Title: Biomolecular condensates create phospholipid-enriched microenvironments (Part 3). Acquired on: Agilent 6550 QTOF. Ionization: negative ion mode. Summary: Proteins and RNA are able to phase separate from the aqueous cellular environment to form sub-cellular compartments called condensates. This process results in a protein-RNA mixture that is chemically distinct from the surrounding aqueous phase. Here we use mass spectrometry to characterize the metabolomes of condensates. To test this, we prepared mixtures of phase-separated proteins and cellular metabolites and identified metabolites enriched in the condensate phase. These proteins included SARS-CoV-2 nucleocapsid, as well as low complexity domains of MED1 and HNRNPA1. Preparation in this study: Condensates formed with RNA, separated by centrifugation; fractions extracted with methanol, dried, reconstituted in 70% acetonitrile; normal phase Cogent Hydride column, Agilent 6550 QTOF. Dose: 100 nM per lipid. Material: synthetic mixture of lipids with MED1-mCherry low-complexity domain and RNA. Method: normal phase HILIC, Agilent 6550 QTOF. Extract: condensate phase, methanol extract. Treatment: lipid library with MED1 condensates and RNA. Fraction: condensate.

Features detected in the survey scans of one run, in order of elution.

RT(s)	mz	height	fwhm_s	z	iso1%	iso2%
505	326.993	1.3e4	46	-	-	-
505	725.092	1.2e4	4	-	-	-
505	393.049	8.2e3	14	-	-	-
505	457.012	7.8e3	18	-	-	-
505	415.015	7.5e3	9	-	-	-
505	427.008	7.2e3	8	-	-	-
505	845.048	7.0e3	15	-	-	-
505	287.005	6.8e3	9	-	-	-
505	463.017	6.7e3	19	-	-	-
505	395.011	6.4e3	7	-	-	-
505	547.015	6.3e3	13	-	-	-
505	328.018	6.2e3	17	-	-	-
505	501.018	6.1e3	18	-	-	-
505	295.021	6.1e3	6	-	-	-
505	515.022	5.7e3	12	-	-	-
506	411.031	3.9e4	21	-	-	-
506	433.015	1.9e4	32	-	-	-
506	353.007	9.9e3	6	-	-	-
506	525.013	8.2e3	14	-	-	-
506	505.012	7.6e3	20	-	-	-
506	461.013	7.1e3	18	-	-	-
506	527.007	6.9e3	12	-	-	-
506	519.015	6.9e3	18	-	-	-
506	378.016	6.9e3	20	-	-	-
506	485.008	6.8e3	17	-	-	-
506	192.911	6.7e3	10	-	-	-
506	541.011	6.5e3	8	-	-	-
507	323.022	2.4e4	56	2	38	-
507	207.051	1.6e4	9	-	-	-
507	511.819	1.4e4	13	2	70	-
507	270.992	1.2e4	10	-	-	-
507	509.004	1.1e4	20	-	-	-
507	423.012	9.0e3	52	-	-	-
507	435.010	8.2e3	10	-	-	-
507	523.011	7.1e3	18	-	-	-
507	628.948	6.8e3	8	-	-	-
507	489.016	6.6e3	16	-	-	-
507	312.013	6.1e3	6	-	-	-
507	513.017	6.0e3	5	-	-	-
507	601.020	5.7e3	5	-	-	-
508	530.992	1.5e4	18	-	-	-
508	259.005	1.2e4	58	-	-	-
508	187.998	7.8e3	18	-	-	-
508	475.013	7.6e3	16	-	-	-
508	73.029	7.3e3	9	-	-	-
508	543.015	6.9e3	10	-	-	-
508	398.018	5.8e3	10	-	-	-
509	211.134	2.2e4	77	-	-	-
509	143.074	1.2e4	55	-	-	-
509	545.014	7.3e3	19	-	-	-
509	453.009	6.8e3	11	-	-	-
509	251.004	6.1e3	9	-	-	-
509	599.019	6.0e3	13	-	-	-
510	792.574	3.3e4	13	1	53	-
510	830.521	2.0e4	11	1	51	-
510	469.019	1.3e4	28	-	-	-
510	273.008	9.0e3	10	-	-	-
510	127.002	8.6e3	50	-	-	-
510	274.018	7.7e3	14	-	-	-
510	407.142	7.6e3	15	-	-	-
510	479.013	6.4e3	8	-	-	-
510	364.019	6.2e3	12	-	-	-
510	425.015	6.2e3	17	-	-	-
511	199.171	3.4e4	101	-	-	-
511	173.081	2.6e4	24	-	-	-
511	143.108	2.4e4	81	-	-	-
511	336.859	1.7e4	20	-	-	-
511	327.033	1.7e4	55	-	-	-
511	142.996	1.1e4	65	-	-	-
511	431.014	1.1e4	47	-	-	-
511	236.884	1.0e4	10	-	-	-
511	240.132	1.0e4	52	-	-	-
511	271.926	9.6e3	19	-	-	-
511	451.017	9.5e3	21	-	-	-
511	305.007	8.7e3	15	-	-	-
511	491.006	8.4e3	19	-	-	-
511	980.019	8.2e3	51	-	-	-
511	79.957	7.7e3	18	-	-	-
511	493.013	6.9e3	18	-	-	-
511	709.071	6.8e3	5	-	-	-
511	416.019	6.8e3	18	-	-	-
511	319.018	6.7e3	6	-	-	-
511	388.020	5.8e3	7	-	-	-
512	207.139	2.9e4	90	-	-	-
512	220.989	1.8e4	74	-	-	-
512	215.013	1.6e4	55	-	-	-
512	231.006	1.0e4	11	-	-	-
512	135.971	9.5e3	52	-	-	-
512	296.922	9.5e3	18	-	-	-
512	226.004	8.9e3	17	-	-	-
512	167.002	8.6e3	6	-	-	-
512	185.117	8.4e3	51	-	-	-
512	193.036	8.4e3	11	-	-	-
512	307.006	7.8e3	22	-	-	-
512	246.999	7.7e3	4	-	-	-
512	437.014	7.5e3	20	-	-	-
512	170.011	7.1e3	20	-	-	-
512	443.013	7.0e3	18	-	-	-
512	252.133	7.0e3	19	-	-	-
512	115.040	6.9e3	14	-	-	-
